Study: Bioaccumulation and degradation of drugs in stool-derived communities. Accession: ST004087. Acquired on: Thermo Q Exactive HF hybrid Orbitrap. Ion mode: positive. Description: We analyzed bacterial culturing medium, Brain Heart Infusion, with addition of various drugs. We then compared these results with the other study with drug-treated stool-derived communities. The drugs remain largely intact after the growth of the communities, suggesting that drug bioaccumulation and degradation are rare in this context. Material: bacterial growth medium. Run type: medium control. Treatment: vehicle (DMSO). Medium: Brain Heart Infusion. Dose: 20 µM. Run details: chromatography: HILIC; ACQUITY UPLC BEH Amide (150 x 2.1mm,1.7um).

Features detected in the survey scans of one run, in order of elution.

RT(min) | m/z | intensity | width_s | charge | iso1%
2.93 | 481.160 | 5.8e5 | 2 | - | -
2.93 | 111.056 | 3.8e5 | 3 | - | -
2.93 | 395.204 | 3.6e5 | 2 | - | -
2.93 | 460.252 | 3.5e5 | 3 | - | -
2.94 | 272.172 | 4.3e6 | 3 | - | -
2.94 | 446.261 | 3.1e6 | 2 | - | -
2.94 | 476.199 | 3.1e6 | 2 | 1 | 20
2.94 | 157.074 | 3.0e6 | 2 | - | -
2.94 | 260.172 | 1.3e6 | 2 | - | -
2.94 | 261.119 | 1.1e6 | 2 | - | -
2.94 | 361.220 | 1.0e6 | 3 | - | -
2.94 | 83.061 | 1.0e6 | 2 | - | -
2.94 | 95.061 | 9.6e5 | 2 | - | -
2.94 | 400.719 | 9.4e5 | 2 | - | -
2.94 | 251.192 | 8.3e5 | 3 | - | -
2.94 | 93.045 | 7.2e5 | 2 | - | -
2.94 | 290.208 | 7.0e5 | 4 | - | -
2.94 | 334.180 | 6.3e5 | 2 | - | -
2.94 | 427.230 | 5.3e5 | 4 | - | -
2.94 | 257.197 | 1.8e6 | 2 | - | -
2.94 | 675.331 | 1.5e6 | 2 | - | -
2.94 | 675.283 | 1.5e6 | 2 | - | -
2.94 | 193.082 | 9.2e5 | 2 | - | -
2.94 | 414.246 | 9.0e5 | 2 | - | -
2.94 | 181.157 | 8.3e5 | 2 | - | -
2.94 | 582.803 | 7.0e5 | 3 | - | -
2.94 | 265.239 | 5.8e5 | 3 | - | -
2.94 | 572.340 | 4.5e5 | 3 | - | -
2.94 | 597.808 | 4.5e5 | 4 | - | -
2.95 | 158.092 | 3.4e6 | 2 | - | -
2.95 | 457.277 | 2.0e6 | 3 | - | -
2.95 | 400.231 | 1.6e6 | 2 | - | -
2.95 | 336.140 | 1.4e6 | 2 | - | -
2.95 | 252.134 | 1.3e6 | 2 | - | -
2.95 | 175.770 | 9.8e5 | 2 | - | -
2.95 | 408.234 | 9.1e5 | 4 | - | -
2.95 | 275.179 | 7.6e5 | 3 | - | -
2.95 | 734.873 | 5.8e5 | 3 | - | -
2.95 | 533.294 | 5.7e5 | 3 | - | -
2.96 | 263.088 | 2.4e6 | 2 | - | -
2.96 | 315.203 | 1.0e6 | 3 | - | -
2.96 | 92.131 | 9.3e5 | 2 | - | -
2.96 | 174.135 | 9.2e5 | 2 | - | -
2.96 | 239.648 | 7.2e5 | 3 | - | -
2.96 | 329.193 | 7.0e5 | 4 | - | -
2.96 | 431.261 | 7.0e5 | 4 | - | -
2.96 | 146.614 | 7.0e5 | 2 | - | -
2.96 | 258.187 | 6.6e5 | 3 | - | -
2.96 | 388.231 | 5.5e5 | 5 | - | -
2.96 | 517.273 | 5.5e5 | 4 | - | -
2.96 | 335.156 | 5.5e5 | 2 | - | -
2.96 | 315.713 | 5.4e5 | 3 | - | -
2.96 | 459.268 | 3.5e5 | 3 | - | -
2.96 | 138.137 | 3.0e6 | 2 | - | -
2.96 | 372.224 | 2.7e6 | 2 | - | -
2.96 | 293.218 | 2.1e6 | 2 | - | -
2.96 | 577.247 | 2.0e6 | 2 | - | -
2.96 | 317.193 | 2.0e6 | 2 | - | -
2.96 | 360.224 | 1.7e6 | 4 | - | -
2.96 | 313.187 | 1.6e6 | 2 | - | -
2.96 | 322.708 | 1.3e6 | 3 | - | -
2.96 | 101.108 | 1.3e6 | 2 | - | -
2.96 | 191.066 | 1.0e6 | 2 | - | -
2.96 | 112.087 | 9.9e5 | 4 | - | -
2.96 | 611.304 | 9.8e5 | 2 | - | -
2.96 | 582.302 | 9.6e5 | 3 | - | -
2.96 | 131.084 | 7.9e5 | 2 | - | -
2.96 | 102.092 | 7.6e5 | 3 | - | -
2.96 | 374.215 | 7.6e5 | 2 | - | -
2.96 | 147.614 | 6.8e5 | 2 | - | -
2.96 | 113.071 | 6.8e5 | 3 | - | -
2.96 | 438.736 | 6.8e5 | 3 | - | -
2.96 | 241.130 | 5.5e5 | 2 | - | -
2.96 | 111.092 | 5.5e5 | 2 | - | -
2.96 | 575.308 | 5.2e5 | 2 | - | -
2.96 | 341.685 | 3.3e5 | 3 | - | -
2.97 | 247.658 | 3.4e6 | 2 | - | -
2.97 | 257.234 | 3.3e6 | 3 | - | -
2.97 | 430.241 | 3.2e6 | 2 | 1 | 23
2.97 | 289.187 | 2.9e6 | 2 | - | -
2.97 | 396.237 | 2.5e6 | 2 | 2 | 55
2.97 | 490.215 | 2.3e6 | 3 | 1 | 31
2.97 | 494.309 | 1.8e6 | 3 | 1 | 34
2.97 | 669.351 | 1.3e6 | 3 | 2 | 65
2.97 | 112.076 | 1.1e6 | 2 | - | -
2.97 | 301.187 | 6.6e5 | 2 | - | -
2.97 | 146.129 | 4.6e5 | 2 | - | -
2.97 | 408.750 | 4.0e5 | 2 | - | -
2.97 | 369.188 | 3.7e5 | 5 | - | -
2.98 | 213.098 | 2.6e6 | 4 | - | -
2.98 | 70.066 | 1.7e6 | 4 | - | -
2.98 | 533.275 | 1.3e6 | 2 | - | -
2.98 | 231.623 | 1.2e6 | 2 | - | -
2.98 | 411.217 | 8.5e5 | 2 | - | -
2.98 | 207.627 | 4.7e5 | 4 | - | -
2.98 | 61.538 | 4.6e5 | 2 | - | -
2.98 | 416.250 | 4.5e5 | 2 | - | -
2.98 | 61.539 | 3.8e5 | 2 | - | -
2.98 | 127.087 | 3.2e5 | 6 | - | -
2.98 | 257.124 | 2.2e6 | 4 | - | -
2.98 | 391.201 | 1.8e6 | 2 | - | -
2.98 | 347.204 | 1.2e6 | 2 | - | -
2.98 | 447.256 | 9.8e5 | 2 | - | -
2.98 | 493.178 | 8.7e5 | 2 | - | -
2.98 | 267.157 | 6.3e5 | 2 | - | -
2.98 | 99.092 | 4.7e5 | 2 | - | -
2.98 | 64.089 | 3.3e5 | 2 | - | -
2.98 | 503.283 | 3.1e5 | 2 | - | -
2.99 | 321.141 | 2.9e6 | 2 | - | -
2.99 | 391.146 | 2.1e6 | 2 | - | -
2.99 | 262.104 | 1.5e6 | 3 | - | -
2.99 | 285.119 | 1.4e6 | 2 | - | -
2.99 | 522.764 | 1.3e6 | 2 | 2 | 54
2.99 | 260.053 | 1.0e6 | 2 | - | -
2.99 | 558.325 | 9.4e5 | 2 | - | -
2.99 | 314.146 | 9.4e5 | 3 | - | -
2.99 | 257.179 | 8.7e5 | 3 | - | -
2.99 | 477.752 | 8.2e5 | 2 | 2 | 50
2.99 | 249.072 | 7.1e5 | 2 | - | -
2.99 | 695.342 | 5.7e5 | 2 | 2 | 81
2.99 | 390.235 | 5.6e5 | 3 | - | -
2.99 | 64.033 | 5.3e5 | 2 | - | -
2.99 | 258.174 | 4.8e5 | 3 | - | -
2.99 | 633.344 | 4.3e5 | 2 | - | -
2.99 | 443.262 | 4.3e5 | 3 | - | -
3.00 | 347.193 | 3.5e6 | 2 | 1 | 17
3.00 | 319.198 | 2.4e6 | 2 | - | -
3.00 | 318.130 | 1.8e6 | 3 | - | -
3.00 | 375.199 | 1.6e6 | 2 | - | -
3.00 | 219.134 | 1.5e6 | 2 | - | -
3.00 | 416.226 | 1.2e6 | 2 | - | -
3.00 | 416.298 | 1.1e6 | 4 | 1 | 22
3.00 | 221.077 | 1.1e6 | 2 | - | -
3.00 | 489.267 | 9.6e5 | 3 | - | -
3.00 | 657.328 | 8.6e5 | 3 | 2 | 72
3.00 | 534.253 | 8.0e5 | 2 | - | -
3.00 | 418.229 | 6.3e5 | 2 | - | -
3.00 | 376.146 | 6.2e5 | 2 | - | -
3.00 | 458.237 | 4.6e5 | 2 | - | -
3.00 | 461.271 | 4.5e5 | 2 | - | -
3.00 | 588.293 | 4.5e5 | 2 | 2 | 72
3.00 | 437.246 | 4.0e5 | 2 | - | -
3.00 | 213.135 | 4.0e5 | 3 | - | -
3.00 | 344.722 | 3.8e5 | 2 | - | -
3.00 | 287.148 | 3.3e5 | 2 | - | -
3.00 | 406.219 | 3.3e5 | 4 | - | -
3.00 | 430.228 | 3.3e5 | 2 | - | -
3.00 | 62.039 | 3.2e5 | 2 | - | -
3.00 | 208.653 | 3.1e6 | 4 | 2 | 20
3.00 | 266.179 | 2.7e6 | 2 | 2 | 24
3.00 | 333.188 | 2.0e6 | 2 | - | -
3.00 | 319.161 | 1.9e6 | 2 | - | -
3.00 | 251.167 | 1.8e6 | 3 | - | -
3.00 | 388.292 | 1.5e6 | 4 | 1 | 22
3.00 | 473.272 | 1.4e6 | 2 | - | -
3.00 | 222.656 | 1.4e6 | 4 | - | -
3.00 | 662.318 | 1.2e6 | 2 | 2 | 94
3.00 | 578.796 | 9.9e5 | 2 | 2 | 62
3.00 | 244.172 | 8.2e5 | 3 | - | -
3.00 | 226.082 | 7.5e5 | 2 | - | -
3.00 | 429.245 | 6.9e5 | 2 | - | -
3.00 | 233.125 | 6.8e5 | 3 | - | -
3.00 | 322.154 | 6.2e5 | 2 | - | -
3.00 | 406.157 | 5.3e5 | 2 | - | -
3.00 | 445.314 | 5.0e5 | 4 | - | -
3.00 | 225.645 | 4.8e5 | 2 | - | -
3.00 | 291.174 | 3.5e5 | 2 | - | -
3.00 | 342.141 | 3.3e5 | 2 | - | -
3.00 | 520.243 | 3.1e5 | 2 | - | -
3.01 | 270.120 | 2.9e6 | 2 | 1 | 9
3.01 | 118.065 | 1.5e6 | 8 | - | -
3.01 | 194.650 | 1.4e6 | 4 | - | -
3.01 | 294.148 | 1.3e6 | 2 | - | -
3.01 | 523.753 | 1.0e6 | 3 | 2 | 50
3.01 | 230.168 | 9.1e5 | 2 | - | -
3.01 | 349.207 | 6.8e5 | 2 | - | -
3.01 | 287.244 | 5.8e5 | 2 | - | -
3.01 | 323.200 | 4.9e5 | 2 | - | -
3.01 | 459.329 | 4.6e5 | 3 | - | -
3.01 | 256.645 | 3.8e5 | 3 | - | -
3.01 | 211.642 | 3.1e5 | 2 | - | -
3.02 | 377.131 | 3.9e6 | 2 | 1 | 14
3.02 | 361.183 | 2.0e6 | 2 | - | -
3.02 | 338.513 | 1.8e6 | 3 | 3 | 72
3.02 | 649.820 | 1.6e6 | 2 | 2 | 79
3.02 | 277.151 | 1.4e6 | 2 | - | -
3.02 | 467.741 | 1.3e6 | 2 | 2 | 51
3.02 | 346.209 | 1.2e6 | 4 | - | -
3.02 | 377.203 | 1.1e6 | 2 | - | -
3.02 | 163.108 | 9.7e5 | 2 | - | -
3.02 | 360.199 | 8.9e5 | 4 | - | -
3.02 | 654.357 | 8.9e5 | 2 | - | -
3.02 | 263.161 | 8.0e5 | 4 | 2 | 30
3.02 | 237.176 | 7.7e5 | 2 | - | -
3.02 | 409.735 | 6.9e5 | 2 | - | -
3.02 | 279.677 | 6.3e5 | 3 | - | -
3.02 | 405.210 | 6.1e5 | 2 | - | -
3.02 | 459.256 | 4.4e5 | 3 | - | -
3.02 | 525.315 | 4.1e5 | 4 | - | -
3.02 | 287.673 | 4.1e5 | 2 | - | -
3.02 | 294.689 | 4.0e5 | 2 | - | -
3.02 | 434.237 | 3.9e5 | 2 | - | -
3.02 | 803.378 | 3.8e5 | 2 | - | -
3.02 | 282.169 | 3.8e5 | 2 | - | -
3.02 | 448.240 | 3.4e5 | 2 | - | -
3.02 | 411.247 | 3.2e5 | 2 | - | -
3.02 | 301.676 | 3.1e5 | 2 | - | -
3.03 | 397.256 | 4.4e6 | 2 | 1 | 19
3.03 | 387.713 | 2.1e6 | 2 | 2 | 44
3.03 | 205.118 | 1.3e6 | 3 | - | -
3.03 | 404.227 | 1.2e6 | 3 | 2 | 35
3.03 | 271.104 | 1.2e6 | 3 | - | -
3.03 | 551.231 | 1.2e6 | 2 | - | -
3.03 | 213.207 | 9.5e5 | 4 | - | -
3.03 | 215.648 | 9.3e5 | 3 | - | -
3.03 | 376.219 | 9.2e5 | 4 | - | -
3.03 | 414.217 | 7.9e5 | 4 | 2 | 42
3.03 | 383.240 | 7.3e5 | 3 | - | -
3.03 | 273.174 | 7.2e5 | 3 | - | -
3.03 | 473.345 | 6.7e5 | 3 | - | -
3.03 | 618.310 | 6.4e5 | 3 | - | -
3.03 | 244.124 | 6.4e5 | 2 | - | -
3.03 | 287.177 | 6.4e5 | 3 | 2 | 49
3.03 | 258.679 | 4.8e5 | 3 | - | -
3.03 | 363.199 | 4.8e5 | 2 | - | -
3.03 | 80.050 | 4.6e5 | 5 | - | -
3.03 | 298.685 | 4.6e5 | 2 | - | -
3.03 | 294.676 | 4.5e5 | 3 | - | -
3.03 | 238.155 | 4.2e5 | 2 | - | -
3.03 | 434.223 | 3.8e5 | 3 | - | -
3.03 | 325.167 | 3.5e5 | 2 | - | -
3.03 | 280.170 | 3.2e5 | 3 | - | -
3.03 | 487.243 | 3.2e5 | 2 | - | -
3.03 | 591.294 | 3.6e6 | 2 | 2 | 54
3.03 | 290.146 | 3.5e6 | 2 | - | -
3.03 | 199.132 | 1.8e6 | 2 | 2 | 19
3.03 | 201.645 | 1.5e6 | 3 | 2 | 26
3.03 | 325.148 | 1.3e6 | 2 | 2 | 42
3.03 | 526.773 | 9.0e5 | 2 | 2 | 49
3.03 | 402.283 | 7.6e5 | 3 | - | -
3.03 | 489.115 | 4.5e5 | 2 | - | -
3.03 | 307.205 | 4.1e5 | 2 | - | -
3.03 | 315.688 | 3.8e5 | 2 | - | -
3.03 | 321.209 | 3.5e5 | 2 | - | -
3.03 | 98.594 | 3.3e5 | 4 | - | -
3.03 | 292.164 | 3.2e5 | 2 | - | -
3.03 | 337.695 | 3.1e5 | 2 | - | -
3.04 | 404.214 | 3.9e6 | 2 | 1 | 16
3.04 | 289.162 | 3.4e6 | 3 | 1 | 12
3.04 | 518.265 | 2.1e6 | 2 | 2 | 59
3.04 | 374.276 | 1.3e6 | 2 | 1 | 20
3.04 | 335.193 | 1.3e6 | 2 | 1 | 18
3.04 | 295.150 | 1.3e6 | 3 | - | -
3.04 | 332.193 | 8.8e5 | 4 | - | -
3.04 | 432.220 | 8.4e5 | 2 | - | -
3.04 | 252.163 | 7.8e5 | 3 | 2 | 19
3.04 | 391.194 | 6.8e5 | 3 | - | -
3.04 | 319.173 | 5.6e5 | 2 | - | -
3.04 | 272.682 | 4.9e5 | 4 | - | -
3.04 | 366.212 | 4.6e5 | 2 | - | -
3.04 | 390.210 | 3.7e5 | 3 | - | -
3.04 | 418.205 | 3.4e5 | 4 | - | -
3.04 | 309.695 | 3.3e5 | 2 | - | -
3.04 | 245.174 | 3.2e5 | 3 | - | -
3.05 | 517.335 | 3.4e6 | 2 | 1 | 21
3.05 | 146.165 | 2.1e6 | 3 | - | -
3.05 | 362.204 | 2.0e6 | 2 | - | -
3.05 | 363.188 | 1.5e6 | 2 | 1 | 15
3.05 | 266.166 | 1.3e6 | 4 | 2 | 30
3.05 | 380.203 | 1.1e6 | 3 | 1 | 18
3.05 | 187.642 | 9.4e5 | 3 | - | -
3.05 | 237.164 | 7.1e5 | 4 | - | -
3.05 | 623.216 | 5.6e5 | 2 | - | -
3.05 | 476.711 | 5.1e5 | 2 | - | -
3.05 | 251.670 | 3.7e5 | 5 | - | -
3.05 | 419.213 | 3.6e5 | 3 | - | -
3.05 | 433.241 | 3.5e5 | 2 | - | -
3.05 | 390.199 | 1.4e6 | 3 | - | -
3.05 | 173.134 | 1.1e6 | 2 | - | -
3.05 | 238.166 | 7.5e5 | 3 | - | -
3.05 | 391.182 | 7.0e5 | 3 | - | -
3.05 | 410.214 | 5.7e5 | 3 | - | -
3.05 | 252.169 | 5.7e5 | 4 | 2 | 30
3.05 | 518.247 | 4.9e5 | 2 | - | -
3.05 | 265.674 | 4.8e5 | 4 | - | -
3.05 | 551.195 | 4.6e5 | 3 | - | -
3.05 | 401.263 | 4.5e5 | 3 | - | -
3.05 | 587.803 | 3.9e5 | 2 | 2 | 49
3.05 | 321.177 | 3.4e5 | 2 | - | -
3.06 | 349.172 | 2.0e6 | 2 | 1 | 14
3.06 | 491.788 | 1.8e6 | 3 | 2 | 49
3.06 | 259.627 | 1.4e6 | 3 | 2 | 25
3.06 | 377.167 | 6.4e5 | 3 | - | -
3.06 | 401.895 | 5.6e5 | 2 | 3 | 45
3.06 | 515.264 | 5.1e5 | 3 | 2 | 60
3.06 | 300.198 | 4.9e5 | 3 | - | -
3.06 | 293.136 | 3.7e5 | 2 | - | -
3.06 | 308.159 | 3.6e5 | 2 | - | -
3.06 | 388.713 | 3.5e5 | 4 | - | -
3.06 | 485.974 | 3.5e5 | 3 | 3 | 82
3.06 | 400.267 | 3.2e5 | 3 | - | -
3.06 | 236.156 | 3.1e5 | 3 | - | -
3.07 | 328.194 | 8.1e5 | 2 | 3 | 56
3.07 | 200.637 | 5.8e5 | 3 | - | -
3.07 | 587.310 | 4.5e5 | 3 | - | -
3.07 | 301.685 | 3.1e5 | 5 | - | -
3.07 | 142.590 | 7.0e5 | 3 | - | -
3.07 | 420.714 | 5.7e5 | 3 | 2 | 42
3.07 | 156.593 | 4.7e5 | 3 | - | -
3.07 | 373.178 | 3.6e5 | 3 | 2 | 48
3.07 | 484.780 | 3.4e5 | 2 | 2 | 51
3.08 | 151.035 | 1.0e6 | 4 | 1 | 12
3.08 | 380.217 | 7.9e5 | 3 | 2 | 44
3.09 | 187.629 | 7.0e5 | 3 | 2 | 19
3.09 | 261.037 | 4.6e5 | 3 | - | -
3.09 | 202.635 | 4.4e5 | 3 | - | -
3.09 | 201.632 | 4.4e5 | 3 | - | -
3.09 | 173.626 | 3.9e5 | 3 | - | -
3.09 | 374.251 | 3.1e5 | 3 | - | -
3.10 | 166.114 | 1.4e6 | 3 | 2 | 12
3.10 | 352.118 | 9.4e5 | 3 | - | -
3.10 | 152.111 | 8.4e5 | 3 | 2 | 12
3.10 | 346.245 | 6.0e5 | 3 | - | -
3.10 | 477.772 | 4.2e5 | 3 | 2 | 38
3.10 | 216.632 | 3.7e5 | 3 | - | -
3.10 | 312.178 | 4.9e5 | 5 | - | -
3.11 | 275.208 | 3.4e6 | 3 | 1 | 12
3.11 | 303.214 | 2.3e6 | 3 | 1 | 12
3.11 | 72.081 | 1.8e6 | 3 | - | -
3.11 | 266.658 | 1.3e6 | 3 | 2 | 28
3.11 | 412.231 | 5.3e5 | 3 | - | -
3.11 | 332.229 | 4.0e5 | 3 | - | -
3.11 | 376.256 | 3.5e5 | 3 | - | -
3.12 | 532.309 | 5.3e5 | 3 | - | -
3.12 | 362.240 | 3.5e5 | 3 | - | -
3.12 | 357.693 | 7.1e5 | 4 | 2 | 43
3.13 | 322.175 | 6.1e5 | 5 | 2 | 31
3.14 | 118.065 | 1.6e6 | 2 | - | -
3.14 | 380.235 | 4.5e5 | 3 | 2 | 47
3.14 | 426.223 | 1.3e6 | 3 | 2 | 34
3.16 | 390.704 | 2.1e6 | 4 | 2 | 37
3.16 | 260.805 | 4.8e5 | 4 | 3 | 31
3.19 | 214.085 | 6.2e5 | 5 | - | -
3.19 | 147.169 | 4.8e5 | 16 | - | -
3.19 | 129.139 | 4.5e5 | 16 | - | -
3.19 | 308.218 | 3.6e5 | 11 | - | -
3.19 | 72.081 | 2.3e6 | 3 | - | -
3.19 | 100.076 | 1.1e6 | 3 | - | -
3.22 | 60.045 | 1.0e6 | 3 | - | -
3.22 | 203.223 | 4.8e5 | 11 | 1 | 16
3.23 | 72.081 | 2.2e6 | 3 | - | -
3.23 | 86.060 | 1.1e6 | 3 | - | -
3.24 | 74.097 | 1.4e6 | 9 | - | -
3.26 | 107.071 | 9.4e5 | 20 | - | -
3.27 | 214.100 | 3.7e5 | 18 | - | -
3.28 | 125.986 | 1.0e6 | 14 | - | -
3.29 | 132.105 | 3.5e5 | 2 | - | -
3.31 | 167.013 | 8.3e5 | 15 | - | -
3.31 | 86.060 | 1.2e6 | 6 | - | -
3.31 | 100.076 | 1.1e6 | 8 | - | -
3.33 | 104.071 | 1.4e6 | 24 | - | -
3.33 | 61.040 | 7.9e5 | 12 | - | -
3.34 | 72.081 | 2.1e6 | 7 | - | -
3.34 | 426.223 | 7.4e5 | 8 | - | -
3.38 | 72.081 | 2.2e6 | 6 | - | -
3.38 | 74.097 | 1.7e6 | 5 | - | -
3.40 | 100.076 | 1.3e6 | 14 | - | -
3.40 | 95.049 | 7.2e5 | 20 | - | -
3.40 | 118.065 | 2.4e6 | 23 | - | -
3.40 | 214.080 | 3.7e5 | 10 | - | -
3.41 | 86.060 | 1.2e6 | 11 | - | -
3.41 | 159.969 | 4.4e5 | 34 | - | -
3.42 | 114.092 | 1.2e6 | 26 | - | -
3.42 | 215.016 | 3.9e5 | 21 | - | -
3.45 | 74.097 | 1.4e6 | 4 | - | -
3.45 | 126.055 | 4.9e5 | 27 | - | -
3.45 | 116.071 | 2.1e6 | 3 | - | -
3.47 | 72.081 | 2.0e6 | 5 | - | -
3.48 | 61.040 | 1.0e6 | 8 | - | -
3.49 | 116.071 | 2.0e6 | 2 | - | -
3.49 | 74.097 | 1.3e6 | 3 | - | -
3.53 | 116.071 | 1.9e6 | 3 | - | -
3.53 | 74.097 | 1.3e6 | 4 | - | -
3.53 | 61.040 | 1.1e6 | 5 | - | -
3.56 | 118.065 | 2.2e6 | 5 | - | -
3.56 | 150.058 | 8.5e5 | 17 | - | -
3.57 | 102.128 | 1.0e6 | 15 | - | -
3.57 | 166.097 | 3.2e5 | 11 | - | -
3.58 | 125.071 | 5.7e5 | 28 | - | -
3.58 | 116.071 | 2.1e6 | 7 | - | -
3.59 | 72.081 | 1.9e6 | 6 | - | -
3.61 | 74.097 | 1.2e6 | 3 | - | -
3.62 | 118.065 | 2.1e6 | 7 | - | -
3.62 | 61.040 | 1.1e6 | 3 | - | -
3.63 | 74.097 | 1.1e6 | 1 | - | -
3.65 | 680.481 | 3.4e5 | 6 | - | -
3.66 | 72.081 | 1.9e6 | 3 | - | -
3.68 | 88.112 | 7.0e5 | 34 | - | -
3.68 | 60.045 | 1.5e6 | 3 | - | -
3.69 | 118.065 | 1.9e6 | 2 | - | -
3.69 | 116.071 | 1.7e6 | 8 | - | -
3.70 | 100.076 | 1.0e6 | 3 | - | -
3.71 | 72.081 | 1.9e6 | 3 | - | -
3.74 | 84.081 | 8.2e5 | 3 | - | -
3.77 | 60.045 | 2.1e6 | 6 | - | -
